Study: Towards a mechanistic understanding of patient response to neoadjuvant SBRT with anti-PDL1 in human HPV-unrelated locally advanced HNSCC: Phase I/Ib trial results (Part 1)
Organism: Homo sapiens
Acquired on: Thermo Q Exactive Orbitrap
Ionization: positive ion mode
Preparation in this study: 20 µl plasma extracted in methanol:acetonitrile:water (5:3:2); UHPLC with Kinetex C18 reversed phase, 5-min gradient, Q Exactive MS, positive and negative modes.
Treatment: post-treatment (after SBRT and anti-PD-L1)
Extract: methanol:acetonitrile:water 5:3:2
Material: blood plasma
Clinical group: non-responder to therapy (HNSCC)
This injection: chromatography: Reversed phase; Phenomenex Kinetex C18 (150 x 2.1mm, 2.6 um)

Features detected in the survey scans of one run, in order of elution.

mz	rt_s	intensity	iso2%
628.194	103	3.2e5	-
329.030	103	2.9e5	-
638.099	103	2.8e5	-
109.102	103	2.7e5	-
151.096	103	2.7e5	-
123.041	103	2.6e5	-
275.110	103	2.5e5	-
227.079	103	2.4e5	-
344.014	103	2.3e5	-
256.175	103	2.2e5	-
550.099	103	2.2e5	-
284.206	103	2.2e5	-
130.065	103	2.0e5	-
206.094	103	1.8e5	-
318.170	103	1.7e5	-
355.070	103	1.7e5	-
686.137	103	1.5e5	-
170.060	103	1.5e5	-
237.096	103	1.4e5	-
630.192	103	1.3e5	-
224.063	103	1.2e5	-
136.112	103	1.1e5	-
296.105	103	1.1e5	-
72.045	103	1.1e5	-
337.061	103	1.1e5	-
143.073	103	1.1e5	-
334.165	103	1.0e5	-
464.083	103	1.0e5	-
301.139	103	1.0e5	-
225.060	103	9.1e4	-
123.049	103	7.1e4	-
125.082	103	6.7e4	-
81.071	103	6.6e4	-
95.061	103	6.3e4	-
225.043	103	6.0e4	-
174.012	103	5.9e4	-
168.123	103	5.7e4	-
124.051	103	5.4e4	-
557.173	103	5.1e4	-
351.013	103	4.6e4	-
88.040	104	2.9e5	-
232.027	104	2.9e5	-
289.089	104	2.7e5	-
147.076	104	2.3e5	-
316.175	104	2.1e5	-
178.084	104	1.9e5	-
564.286	104	1.8e5	-
195.113	104	1.3e5	-
166.026	104	1.3e5	-
158.037	104	8.2e4	-
122.097	104	8.1e4	-
930.189	104	6.4e4	-
169.086	104	6.1e4	-
175.012	104	5.8e4	-
99.081	104	5.6e4	-
94.547	104	5.0e4	-
150.128	104	4.9e4	-
151.075	104	4.7e4	-
214.123	104	3.7e4	-
186.539	104	3.4e5	-
176.055	104	2.4e5	-
217.082	104	2.3e5	-
178.134	104	2.0e5	-
143.081	104	1.2e5	-
229.118	104	1.1e5	-
702.213	104	9.0e4	-
131.053	104	8.9e4	-
208.039	104	6.9e4	-
199.180	104	6.9e4	-
112.112	104	6.4e4	-
89.507	104	6.1e4	-
584.205	104	5.5e4	-
141.066	104	4.2e4	-
125.060	104	4.2e4	-
158.118	104	3.2e5	-
295.129	104	3.1e5	-
622.291	104	3.0e5	-
247.092	104	2.2e5	-
456.143	104	2.1e5	-
102.536	104	1.9e5	-
302.019	104	1.8e5	-
629.195	104	1.7e5	-
319.136	104	1.7e5	-
129.055	104	1.5e5	-
203.066	104	1.4e5	-
164.067	104	1.1e5	-
317.084	104	1.0e5	-
143.107	104	8.9e4	-
94.546	104	8.9e4	-
73.533	104	7.5e4	-
264.180	104	6.6e4	-
169.122	104	5.6e4	-
287.149	104	4.9e4	-
338.017	104	4.1e4	-
311.133	105	3.4e5	-
330.191	105	2.9e5	-
102.128	105	2.1e5	-
192.105	105	1.6e5	-
464.191	105	1.6e5	-
175.079	105	1.3e5	-
